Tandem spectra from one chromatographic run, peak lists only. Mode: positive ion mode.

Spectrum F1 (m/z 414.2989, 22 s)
114.0663 (0.46)
184.0859 (0.06)
189.1655 (0.06)
195.0379 (0.09)
255.1231 (0.21)
301.1227 (0.29)
321.2546 (0.08)
339.2708 (0.12)
396.1593 (0.24)
414.3001 (1.00)

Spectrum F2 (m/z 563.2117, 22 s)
267.0956 (0.26)
267.1043 (0.14)
445.0102 (0.14)
445.1727 (0.21)
445.1945 (0.94)
481.0887 (0.15)
503.0791 (0.15)
503.1837 (0.82)
554.3334 (0.60)
563.2083 (1.00)

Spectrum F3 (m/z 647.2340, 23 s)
260.9278 (0.18)
283.0692 (0.18)
303.0582 (0.21)
319.0337 (0.27)
401.0361 (0.45)
483.0381 (0.26)
506.9378 (0.17)
507.0870 (0.23)
565.0444 (0.36)
647.2328 (1.00)

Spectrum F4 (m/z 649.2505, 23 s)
283.0704 (0.17)
299.1355 (0.25)
301.1149 (0.12)
321.0046 (0.18)
403.0330 (0.17)
484.8858 (0.13)
485.0394 (0.17)
631.2314 (0.13)
632.2304 (0.13)
649.2513 (1.00)

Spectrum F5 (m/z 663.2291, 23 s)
283.0737 (0.30)
335.0028 (0.44)
401.0365 (0.62)
417.0085 (0.42)
445.1844 (0.38)
498.8722 (0.57)
499.0161 (0.66)
565.0357 (0.36)
581.0186 (0.72)
663.2310 (1.00)

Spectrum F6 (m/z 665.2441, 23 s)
299.0453 (0.10)
315.0956 (0.10)
315.1360 (0.18)
403.0311 (0.12)
443.1456 (0.14)
529.2033 (0.18)
587.2100 (0.17)
629.2305 (0.10)
647.2392 (0.21)
665.2451 (1.00)

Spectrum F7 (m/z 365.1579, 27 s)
168.9481 (0.05)
176.8738 (0.04)
204.9031 (0.11)
267.0810 (0.05)
267.0966 (0.07)
283.0296 (0.24)
283.0482 (0.54)
283.0693 (0.20)
320.9615 (0.06)
365.1562 (1.00)

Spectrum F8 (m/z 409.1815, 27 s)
136.9757 (0.10)
160.9012 (0.07)
162.9046 (0.05)
232.9946 (0.10)
251.1010 (0.07)
283.0433 (0.13)
311.1202 (0.05)
348.9195 (0.07)
365.0885 (0.36)
409.1822 (1.00)

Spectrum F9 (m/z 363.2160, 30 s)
55.9413 (0.05)
121.0663 (0.07)
195.0350 (0.06)
245.0881 (0.07)
258.0357 (0.20)
302.0096 (0.05)
302.0236 (0.34)
303.0907 (0.11)
345.2279 (0.11)
346.0113 (1.00)

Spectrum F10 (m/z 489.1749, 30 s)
195.0405 (0.05)
283.0516 (0.76)
295.1545 (0.15)
489.1736 (1.00)

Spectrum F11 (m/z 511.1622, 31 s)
245.0837 (0.06)
267.0730 (0.15)
283.0497 (0.69)
305.1152 (0.04)
317.0482 (0.07)
451.1703 (0.08)
451.2177 (0.70)
493.1777 (0.03)
511.1634 (1.00)

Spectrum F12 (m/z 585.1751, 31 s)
355.0694 (0.05)
381.0809 (0.07)
381.0927 (0.02)
423.0933 (0.12)
585.1769 (1.00)

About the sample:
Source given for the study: Homo sapiens/Rattus norvegicus
Method: QTOF positive mode
Project: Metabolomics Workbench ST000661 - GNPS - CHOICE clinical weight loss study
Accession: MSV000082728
